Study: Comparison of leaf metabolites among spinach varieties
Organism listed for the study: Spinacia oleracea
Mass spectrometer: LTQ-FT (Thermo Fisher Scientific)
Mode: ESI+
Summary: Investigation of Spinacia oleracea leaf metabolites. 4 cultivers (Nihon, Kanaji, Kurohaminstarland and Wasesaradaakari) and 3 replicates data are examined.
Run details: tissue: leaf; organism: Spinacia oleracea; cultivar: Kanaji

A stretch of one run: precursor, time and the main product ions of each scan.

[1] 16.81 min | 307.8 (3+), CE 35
#ProductMz,Int.
411.9,100.0
425.9,9.5
298.5,7.1
397.9,4.5
347.3,4.0

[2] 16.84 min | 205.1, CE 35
#ProductMz,Int.
188.1,100.0

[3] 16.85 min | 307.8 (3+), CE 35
#ProductMz,Int.
411.9,100.0
425.8,7.6
298.6,5.7
347.3,3.1
397.7,2.5

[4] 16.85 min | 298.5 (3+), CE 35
#ProductMz,Int.
411.8,100.0
425.9,20.4
282.6,15.0
289.4,14.7
347.2,7.2
273.4,5.3
397.9,3.1
403.4,2.6
380.7,2.4
347.8,2.3

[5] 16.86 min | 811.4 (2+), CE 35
#ProductMz,Int.
736.7,100.0
680.2,56.7
737.4,23.2
788.8,20.4
1165.5,16.9
722.8,14.9
680.9,14.7
666.2,12.8
794.0,10.7
1066.4,8.4
1164.5,7.6
1222.5,7.5
666.8,6.9
1166.4,5.1
788.2,4.8
723.6,4.5
793.2,4.5
728.5,4.0

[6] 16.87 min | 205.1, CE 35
#ProductMz,Int.
188.1,100.0

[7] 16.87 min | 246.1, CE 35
#ProductMz,Int.
204.1,100.0
228.2,50.5
218.2,42.5
171.1,34.5
200.2,32.5
237.8,28.6
229.1,21.8
205.1,19.3
203.2,18.3
142.2,16.1
215.7,14.4
170.1,13.9
201.3,13.0
202.1,12.4
217.3,10.4
198.4,9.0
210.3,8.7
190.2,8.6

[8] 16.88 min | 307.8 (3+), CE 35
#ProductMz,Int.
411.8,100.0
425.9,10.7
298.6,5.5
397.7,3.9
347.5,2.5
282.8,2.2

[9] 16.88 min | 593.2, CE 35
#ProductMz,Int.
205.1,100.0
188.2,53.2

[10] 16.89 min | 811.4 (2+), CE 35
#ProductMz,Int.
737.0,100.0
680.2,38.4
788.5,18.2
680.9,17.0
1165.5,16.3
722.9,16.0
666.5,11.8
736.3,10.1
1164.5,7.1
1066.4,5.9
1222.5,5.3
794.0,5.1
728.1,5.0
793.2,3.8
1223.6,3.5
665.9,3.4
1166.6,2.9
1065.5,2.1

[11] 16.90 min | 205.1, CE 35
#ProductMz,Int.
188.1,100.0

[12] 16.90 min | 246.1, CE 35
#ProductMz,Int.
204.1,100.0
228.1,95.9
171.1,58.4
237.7,45.9
218.1,36.4
190.1,24.8
183.2,23.5
217.1,23.5
205.3,20.0
200.2,19.1
187.1,18.2
180.1,17.4
151.2,15.5
126.3,13.7
215.1,13.6
230.2,11.6
208.9,11.6
182.2,11.3

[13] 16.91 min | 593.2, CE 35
#ProductMz,Int.
205.1,100.0
188.1,50.3

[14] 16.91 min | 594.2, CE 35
#ProductMz,Int.
205.1,100.0
206.1,70.5
188.1,66.0
189.2,40.6
578.8,4.5
381.3,3.5
535.2,3.2
556.4,2.6
225.1,2.5
346.2,2.3
558.1,2.1
428.3,2.0

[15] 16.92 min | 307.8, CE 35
#ProductMz,Int.
298.7,100.0
282.8,39.2
291.9,24.2
244.1,21.6
280.0,21.3
292.6,7.8
238.1,6.5
202.2,6.5
266.0,5.4
179.2,5.4
233.1,4.6
290.3,3.6
229.1,3.5
299.8,3.5
208.1,3.4
181.2,3.2
245.2,3.1
270.5,3.0

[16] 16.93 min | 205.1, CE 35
#ProductMz,Int.
188.1,100.0

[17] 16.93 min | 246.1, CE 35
#ProductMz,Int.
204.1,100.0
228.1,93.3
237.7,52.1
218.1,37.7
200.2,35.2
171.0,34.6
222.7,27.2
231.3,27.1
205.1,22.5
190.1,21.5
229.4,21.5
185.0,16.5
225.8,14.6
169.9,14.1
209.4,13.4
202.6,12.6
215.4,12.0
159.3,11.6

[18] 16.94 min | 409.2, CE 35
#ProductMz,Int.
205.1,100.0
188.1,39.2
146.3,3.5

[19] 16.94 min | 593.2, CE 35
#ProductMz,Int.
205.1,100.0
188.1,54.2
575.3,2.3

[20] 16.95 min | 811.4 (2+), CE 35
#ProductMz,Int.
736.7,100.0
680.2,57.2
737.5,29.3
1165.5,20.9
788.3,17.2
722.7,15.9
666.2,13.6
681.0,13.4
1066.6,11.4
789.0,11.2
793.6,9.7
1222.6,9.1
1164.4,8.8
728.0,6.1
1166.6,6.0
723.6,5.9
995.5,5.4
667.1,4.6

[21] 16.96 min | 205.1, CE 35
#ProductMz,Int.
188.2,100.0

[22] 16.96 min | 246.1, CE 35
#ProductMz,Int.
228.0,100.0
204.0,78.4
200.0,52.1
171.0,34.5
205.0,27.8
210.0,24.5
180.2,21.1
237.6,21.0
229.2,20.8
202.5,18.9
190.1,18.8
145.2,17.9
240.6,16.4
218.1,15.7
174.0,14.0
223.8,12.8
143.3,10.5
208.1,9.7

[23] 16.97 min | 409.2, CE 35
#ProductMz,Int.
205.1,100.0
188.2,38.8
146.2,4.6

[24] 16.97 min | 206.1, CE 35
#ProductMz,Int.
189.2,100.0
188.2,8.2

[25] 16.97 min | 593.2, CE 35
#ProductMz,Int.
205.2,100.0
188.2,46.7
575.2,2.6
381.3,2.4

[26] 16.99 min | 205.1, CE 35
#ProductMz,Int.
188.1,100.0

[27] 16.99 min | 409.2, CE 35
#ProductMz,Int.
205.2,100.0
188.2,40.3
146.1,3.9

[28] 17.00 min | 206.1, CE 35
#ProductMz,Int.
189.1,100.0
188.2,14.7

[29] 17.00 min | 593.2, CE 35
#ProductMz,Int.
205.1,100.0
188.2,46.7
381.2,2.5
575.3,2.1

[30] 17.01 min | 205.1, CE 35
#ProductMz,Int.
188.1,100.0

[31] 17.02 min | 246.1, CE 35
#ProductMz,Int.
228.1,100.0
204.2,69.8
171.2,64.9
217.9,41.7
200.1,41.7
229.1,36.9
170.2,16.0
209.4,11.0
189.3,10.5
203.2,9.4
205.2,8.1
142.1,7.9
143.4,7.6
180.4,7.4
190.1,6.5
219.1,6.3
126.1,6.1
130.3,6.0

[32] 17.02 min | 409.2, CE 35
#ProductMz,Int.
205.2,100.0
188.2,40.8
399.9,4.2
146.1,3.6
391.5,3.3
313.4,3.0
217.3,2.4

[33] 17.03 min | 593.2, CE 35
#ProductMz,Int.
205.2,100.0
188.1,54.2
381.0,2.5
574.6,2.1

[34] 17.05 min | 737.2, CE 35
#ProductMz,Int.
543.2,100.0
654.0,98.0
532.8,88.0
559.1,86.3
575.2,46.3
723.2,39.9
718.1,33.0
716.4,32.1
715.2,31.2
349.3,30.4
361.5,28.1
516.4,28.0
684.0,26.2
484.9,25.5
605.1,20.8
699.7,20.4
677.6,20.3
623.2,18.3

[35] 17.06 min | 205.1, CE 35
#ProductMz,Int.
188.1,100.0

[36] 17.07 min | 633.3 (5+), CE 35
#ProductMz,Int.
746.5,100.0
718.0,77.8
597.5,42.9
621.0,28.5
713.5,18.4
623.3,13.7
745.1,12.1
593.8,10.8
742.1,10.1
614.7,8.5
599.6,8.2
763.1,7.7
596.7,7.3
619.4,7.2
611.1,7.1
720.7,6.8
726.3,6.8
607.3,6.6

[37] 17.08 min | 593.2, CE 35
#ProductMz,Int.
205.1,100.0
188.2,53.1
549.0,3.2
413.1,2.7
507.0,2.6
381.0,2.4
345.3,2.1

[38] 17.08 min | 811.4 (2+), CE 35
#ProductMz,Int.
737.2,100.0
680.4,53.8
736.5,26.2
1165.5,17.0
666.2,16.3
788.3,14.7
679.8,10.4
722.7,10.2
793.5,7.2
1222.5,7.0
1164.5,7.0
789.0,6.7
1166.6,6.0
723.5,6.0
1066.5,5.3
728.0,4.5
995.5,3.8
1223.5,3.0

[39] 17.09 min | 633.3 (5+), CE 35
#ProductMz,Int.
746.5,100.0
717.8,92.3
597.3,56.9
621.1,33.6
745.2,23.7
713.6,17.2
623.1,16.6
593.9,16.5
763.2,14.9
610.7,13.2
742.0,12.9
607.2,12.6
749.2,10.2
769.8,9.8
734.3,9.5
617.5,8.7
730.3,8.4
599.5,6.9

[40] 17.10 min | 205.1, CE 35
#ProductMz,Int.
188.2,100.0

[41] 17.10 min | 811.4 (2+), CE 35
#ProductMz,Int.
736.7,100.0
680.4,76.6
737.6,37.0
788.5,30.0
722.8,20.1
1165.5,17.7
666.4,16.4
1222.6,10.2
1164.5,9.0
794.1,7.3
1166.5,6.6
1066.5,6.5
723.5,6.3
793.2,6.2
728.7,5.4
1065.5,5.2
1221.5,4.4
681.4,4.0

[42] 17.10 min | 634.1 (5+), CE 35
#ProductMz,Int.
746.7,100.0
597.5,59.2
717.8,56.2
718.5,23.5
620.9,22.3
610.9,20.1
596.8,16.0
607.1,14.9
713.7,14.3
742.1,12.8
763.4,12.6
720.6,12.0
745.7,11.5
599.6,8.8
730.2,8.6
621.6,8.4
593.6,7.3
769.9,7.3

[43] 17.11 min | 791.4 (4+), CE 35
#ProductMz,Int.
758.5,100.0
746.4,71.1
754.1,61.6
956.8,53.4
763.0,52.2
974.0,49.5
778.4,42.2
742.1,33.0
745.4,31.6
726.4,31.4
718.6,27.5
614.7,26.8
730.2,24.2
740.9,23.8
968.0,23.5
960.6,23.2
776.6,22.5
722.1,20.9

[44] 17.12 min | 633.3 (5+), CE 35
#ProductMz,Int.
746.5,100.0
717.9,88.0
597.4,51.8
713.6,20.0
593.9,18.6
745.2,18.2
620.9,18.2
607.1,15.7
610.8,14.4
720.6,14.3
623.0,12.6
742.1,11.6
763.0,9.0
737.8,8.6
769.7,8.4
749.2,8.3
619.3,7.8
740.8,7.8

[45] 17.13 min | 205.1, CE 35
#ProductMz,Int.
188.1,100.0

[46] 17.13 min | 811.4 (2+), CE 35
#ProductMz,Int.
736.8,100.0
680.5,51.1
737.6,32.1
788.6,23.2
722.9,19.8
1165.5,17.6
679.9,17.5
666.2,15.7
793.7,9.6
1066.5,8.2
1222.6,7.7
1164.6,6.5
1065.5,6.3
1166.4,5.1
727.8,4.3
1221.5,3.7
728.5,3.4
995.5,3.4

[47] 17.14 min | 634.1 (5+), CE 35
#ProductMz,Int.
746.7,100.0
718.1,88.0
597.7,36.2
597.0,24.7
621.1,23.8
610.8,14.8
623.0,14.0
721.1,13.7
745.2,13.0
746.0,12.7
713.8,12.3
734.6,12.2
606.9,10.8
742.2,10.8
619.5,10.3
594.2,9.7
614.8,9.0
758.6,8.5

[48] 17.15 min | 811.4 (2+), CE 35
#ProductMz,Int.
736.7,100.0
680.2,59.5
737.5,30.7
788.4,27.5
1165.6,19.6
722.8,17.6
666.5,15.4
680.9,14.6
1066.4,10.5
793.6,10.1
1164.6,9.8
1222.5,8.6
1166.7,6.3
723.5,5.7
1065.5,5.5
728.6,4.8
995.4,4.2
1223.6,3.8

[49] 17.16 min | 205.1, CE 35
#ProductMz,Int.
188.1,100.0

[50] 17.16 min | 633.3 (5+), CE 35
#ProductMz,Int.
717.8,100.0
746.8,82.7
597.5,69.3
746.1,54.8
621.0,26.3
622.8,24.1
713.6,23.3
607.3,21.0
610.8,19.4
593.7,18.6
617.6,16.8
619.6,15.8
596.5,13.9
603.5,13.8
730.9,12.6
769.7,12.1
763.4,11.3
742.1,11.3

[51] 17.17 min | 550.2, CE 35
#ProductMz,Int.
514.5,100.0
417.0,63.7
320.3,60.6
532.2,58.3
338.7,49.9
177.1,42.1
399.2,39.0
303.2,28.1
353.1,22.7
284.2,22.3
515.5,21.7
485.6,18.9
195.2,17.3
537.6,16.5
381.0,14.0
356.3,13.6
536.5,12.9
461.8,12.8

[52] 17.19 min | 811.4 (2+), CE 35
#ProductMz,Int.
736.8,100.0
680.6,60.6
737.5,31.2
1165.5,20.2
722.9,19.4
679.8,15.6
788.3,14.1
666.1,13.4
793.6,12.6
789.0,10.6
1222.5,9.8
1066.4,9.5
728.1,8.5
666.8,7.3
1164.5,7.0
1166.5,6.9
1065.4,5.1
1221.6,4.0

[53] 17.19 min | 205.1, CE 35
#ProductMz,Int.
188.1,100.0

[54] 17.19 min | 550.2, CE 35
#ProductMz,Int.
417.1,100.0
532.2,92.9
531.1,40.8
514.0,33.7
302.0,32.3
320.0,28.9
514.8,22.6
303.0,22.0
453.5,21.6
177.0,20.4
537.6,18.8
159.3,18.8
519.5,14.2
337.9,13.9
339.0,12.9
443.4,12.8
398.6,12.5
503.8,11.7

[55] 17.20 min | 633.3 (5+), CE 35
#ProductMz,Int.
746.5,100.0
717.9,62.1
621.0,32.8
597.4,29.8
745.3,18.6
619.5,13.9
713.4,11.2
622.9,9.4
720.6,8.9
763.2,8.8
594.0,8.1
749.1,7.9
733.8,7.6
614.7,7.4
770.0,6.1
593.1,5.7
718.7,5.6
738.6,5.3

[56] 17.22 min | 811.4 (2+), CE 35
#ProductMz,Int.
736.8,100.0
680.4,75.9
737.5,37.0
1165.5,26.5
788.4,23.1
723.0,18.2
666.3,17.0
794.1,14.6
1164.6,12.6
1222.5,9.4
1066.5,9.0
793.3,7.9
1166.5,7.5
727.9,6.7
1065.4,5.3
1223.5,5.2
1221.6,5.0
789.1,4.8

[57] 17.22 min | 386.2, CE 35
#ProductMz,Int.
295.0,100.0
368.3,27.5
341.3,21.8
258.4,21.1
369.1,20.2
294.2,20.1
377.0,18.8
236.7,18.1
348.4,13.3
206.7,9.4
115.2,9.1
259.0,9.0
334.5,7.2
327.2,7.0
353.2,6.1
378.7,6.0
358.1,5.8
367.3,4.9

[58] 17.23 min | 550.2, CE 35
#ProductMz,Int.
417.3,100.0
320.1,72.2
532.0,66.1
301.9,54.5
303.1,37.7
381.2,35.0
513.9,34.4
514.6,30.0
399.1,26.7
338.8,19.8
434.3,17.5
506.2,14.9
541.1,14.0
537.7,13.9
534.3,13.3
462.8,13.0
195.3,12.9
516.9,12.4

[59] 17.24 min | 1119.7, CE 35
#ProductMz,Int.
668.9,100.0
998.6,51.5
982.6,31.7

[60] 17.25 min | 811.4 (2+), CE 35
#ProductMz,Int.
736.9,100.0
680.5,49.9
737.5,23.0
788.5,21.1
666.3,17.6
1165.5,16.6
722.8,15.0
679.8,8.8
1164.6,8.5
1222.7,7.6
1066.4,6.8
793.5,6.2
728.0,6.1
1166.5,5.1
1221.7,3.9
794.3,3.2
1065.5,3.1
308.2,3.1

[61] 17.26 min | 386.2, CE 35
#ProductMz,Int.
294.9,100.0
377.1,35.4
368.4,34.2
236.8,26.4
258.4,20.4
342.1,13.2
259.1,11.5
377.9,10.6
206.6,8.9
348.4,8.7
323.0,6.7
367.6,6.6
373.7,6.5
298.7,5.7
369.2,5.2
363.1,5.0
256.9,5.0
133.2,4.5

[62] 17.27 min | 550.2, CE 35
#ProductMz,Int.
417.1,100.0
531.9,86.9
320.2,50.7
398.9,35.9
303.3,33.8
452.6,25.9
514.1,24.4
381.1,24.0
426.8,22.8
504.1,20.5
456.6,17.7
308.1,15.6
485.3,15.6
339.0,13.9
371.2,13.4
509.2,13.0
441.8,12.3
265.4,11.9

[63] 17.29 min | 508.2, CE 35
#ProductMz,Int.
489.9,100.0
421.5,83.4
494.0,79.3
384.2,77.7
427.3,65.2
419.8,59.9
391.3,49.2
339.2,45.6
340.1,44.0
410.4,43.8
279.1,39.2
470.1,38.8
317.3,36.4
238.3,33.5
490.5,33.4
428.5,33.3
277.4,31.7
377.7,30.3

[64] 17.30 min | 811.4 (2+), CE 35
#ProductMz,Int.
736.9,100.0
680.2,43.7
1165.5,15.8
666.4,14.1
788.2,13.5
681.0,13.3
722.8,12.6
793.6,11.5
1164.6,9.6
1222.5,8.5
1066.5,7.1
788.9,6.8
1166.6,4.6
738.0,4.0
723.5,3.8
1065.5,3.7
728.4,3.5
995.4,3.3

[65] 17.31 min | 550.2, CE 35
#ProductMz,Int.
513.9,100.0
532.1,97.8
417.2,84.9
387.9,82.3
445.1,81.5
444.4,75.0
527.0,67.2
536.4,65.2
485.9,58.3
531.0,51.4
303.4,50.3
427.0,47.8
443.6,44.8
530.1,43.7
507.2,41.4
537.6,41.1
341.8,40.9
374.0,37.9

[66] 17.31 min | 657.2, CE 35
#ProductMz,Int.
333.1,100.0
494.9,51.4
441.2,14.6
460.2,6.5
461.3,2.8
639.1,2.3

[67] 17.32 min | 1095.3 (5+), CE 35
#ProductMz,Int.
1427.4,100.0
1340.7,94.9
1340.1,47.6
1460.1,31.6
1336.0,22.3
1069.1,13.0
1421.3,12.0
1333.6,11.4
1460.9,10.6
1284.5,9.2
1940.1,8.3
1072.5,8.0
1454.5,7.9
1298.5,7.8
1066.9,7.7
1322.7,7.4
1290.7,7.2
1283.9,7.2

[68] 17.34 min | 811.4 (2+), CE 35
#ProductMz,Int.
736.7,100.0
680.2,57.6
737.4,41.6
788.5,26.6
1165.5,18.8
681.0,17.5
722.8,17.1
666.5,15.2
793.7,12.9
1222.7,9.3
1164.5,8.4
1166.4,7.4
1066.4,7.4
723.5,5.3
728.4,5.1
1065.4,5.1
665.8,3.8
1221.5,3.7

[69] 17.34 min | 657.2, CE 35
#ProductMz,Int.
333.0,100.0
494.9,50.5
441.2,14.2
460.2,3.4
318.2,2.1

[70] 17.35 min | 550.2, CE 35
#ProductMz,Int.
536.4,100.0
532.2,80.5
537.9,76.5
463.0,69.6
531.1,63.8
444.1,51.8
491.3,50.1
488.4,48.3
417.2,42.2
509.3,40.8
445.1,40.6
514.3,38.3
388.2,38.2
452.0,37.9
490.1,36.4
320.1,35.5
474.0,32.7
506.3,31.8

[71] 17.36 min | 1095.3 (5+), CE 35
#ProductMz,Int.
1340.0,100.0
1426.5,39.6
1335.9,31.6
1459.4,16.9
1427.4,14.3
1068.8,13.1
1333.4,12.7
1460.1,12.5
1304.6,10.5
540.6,9.2
1031.3,8.8
1315.2,7.8
1283.9,6.4
1330.9,6.4
1322.1,6.2
1292.9,5.9
1274.0,5.6
1593.0,5.2

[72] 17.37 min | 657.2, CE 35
#ProductMz,Int.
333.1,100.0
495.0,47.7
441.2,14.1
318.1,2.1

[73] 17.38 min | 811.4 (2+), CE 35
#ProductMz,Int.
736.9,100.0
680.2,38.9
788.4,15.4
1165.5,15.3
680.9,12.4
666.4,11.2
722.8,9.8
793.7,8.1
1166.5,7.1
1222.5,6.5
1164.5,6.3
1066.5,4.5
1065.5,4.2
728.6,3.6
737.8,3.5
802.0,2.7
671.8,2.6
723.5,2.6

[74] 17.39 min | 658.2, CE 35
#ProductMz,Int.
334.1,100.0
333.1,82.4
496.0,62.5
495.1,21.2
441.2,19.7
442.2,14.3
318.1,2.1
